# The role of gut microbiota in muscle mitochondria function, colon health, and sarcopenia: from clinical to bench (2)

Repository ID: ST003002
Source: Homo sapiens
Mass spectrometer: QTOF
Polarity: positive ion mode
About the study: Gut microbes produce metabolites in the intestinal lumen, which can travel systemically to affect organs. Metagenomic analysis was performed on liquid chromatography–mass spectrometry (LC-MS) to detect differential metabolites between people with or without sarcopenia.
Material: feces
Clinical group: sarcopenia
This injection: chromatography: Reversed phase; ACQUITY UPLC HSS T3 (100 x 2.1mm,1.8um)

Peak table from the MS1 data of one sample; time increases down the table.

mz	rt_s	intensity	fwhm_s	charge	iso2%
415.3	696	7.4e2	7	-	-
418.3	697	2.9e2	2	-	-
87.0	699	4.6e2	5	-	-
395.3	700	5.5e2	4	-	-
485.4	701	1.4e3	5	1	-
584.4	701	3.2e2	9	-	-
568.4	702	1.6e3	6	1	-
427.4	703	4.7e2	5	-	-
429.3	704	3.5e2	4	-	-
87.0	704	2.9e2	6	-	-
417.3	705	1.0e3	6	-	-
469.3	705	3.8e2	5	-	-
399.3	706	2.8e2	5	-	-
459.3	707	1.0e3	4	1	-
457.3	713	3.0e2	4	-	-
87.0	715	4.5e2	10	-	-
284.3	716	5.3e2	3	-	-
429.3	716	3.6e2	7	-	-
588.3	718	4.1e2	9	-	-
529.9	721	1.3e3	4	-	-
101.1	722	4.8e2	2	-	-
570.9	723	7.4e2	4	1	-
130.2	723	5.2e2	35	-	-
457.3	723	3.0e2	4	-	-
487.4	724	4.6e2	3	-	-
80.9	724	1.2e3	2	-	-
469.3	724	6.5e2	13	-	-
485.4	724	3.6e2	2	-	-
245.0	725	7.7e2	2	-	-
531.0	726	1.5e3	2	-	-
560.4	726	4.6e2	2	-	-
279.0	727	7.8e2	3	-	-
381.3	728	5.3e2	16	-	-
282.0	728	1.4e3	2	-	-
83.0	728	1.1e3	2	-	-
481.0	728	8.3e2	2	-	-
579.0	728	6.9e2	10	-	-
436.9	728	5.5e2	11	-	-
299.0	728	4.3e2	2	-	-
159.0	729	1.4e3	2	-	-
557.0	729	1.2e3	2	-	-
354.9	729	7.6e2	11	-	-
418.9	729	8.4e2	3	-	-
457.3	729	7.2e2	5	-	-
103.0	729	5.9e2	11	-	-
200.0	729	4.4e2	3	-	-
576.9	729	4.1e2	3	-	-
512.9	729	3.8e2	4	-	-
336.0	729	3.5e2	2	-	-
715.0	729	3.1e2	2	-	-
730.9	730	1.7e3	3	1	-
261.0	730	1.5e3	4	-	-
654.9	730	1.5e3	5	-	-
315.0	730	1.3e3	4	-	-
590.9	730	8.1e2	3	-	-
175.0	730	5.9e2	10	-	-
434.9	730	5.0e2	3	-	-
493.9	730	4.1e2	2	-	-
812.9	730	4.1e2	3	-	-
888.9	730	3.9e2	2	-	-
592.9	730	3.7e2	2	-	-
358.9	730	2.9e2	4	-	-
276.9	730	1.3e3	5	-	-
340.0	730	7.0e2	10	-	-
316.0	730	6.9e2	5	-	-
199.0	730	6.1e2	7	-	-
187.1	731	6.6e2	12	-	-
160.0	731	1.3e3	8	-	-
356.9	732	7.8e2	9	-	-
532.9	732	3.0e2	4	-	-
101.0	732	3.4e2	7	-	-
374.9	734	5.4e2	14	-	-
217.0	734	3.2e2	4	-	-
456.9	735	4.0e2	9	-	-
503.0	735	3.3e2	7	-	-
281.0	736	2.6e2	4	-	-
105.0	739	9.9e2	11	-	-
216.9	740	3.2e2	5	-	-
272.9	741	3.9e2	3	-	-
417.3	743	8.5e2	7	-	-
227.1	744	1.2e3	19	-	-
74.9	744	6.2e2	4	-	-
80.9	744	4.6e2	4	-	-
116.0	744	4.5e2	2	-	-
130.2	744	3.3e2	15	-	-
163.1	744	1.2e3	19	-	-
205.1	744	4.0e2	10	-	-
133.9	744	3.1e2	2	-	-
89.1	745	5.3e2	17	-	-
131.9	745	4.0e2	5	-	-
186.1	745	2.7e2	4	-	-
160.0	746	3.1e2	5	-	-
87.0	747	8.4e2	16	-	-
107.1	747	6.2e2	20	-	-
263.0	749	4.4e2	6	-	-
272.9	749	3.7e2	12	-	-
177.9	749	3.0e2	3	-	-
181.0	750	1.5e3	13	-	-
339.0	750	4.7e2	8	-	-
159.0	752	8.1e2	7	-	-
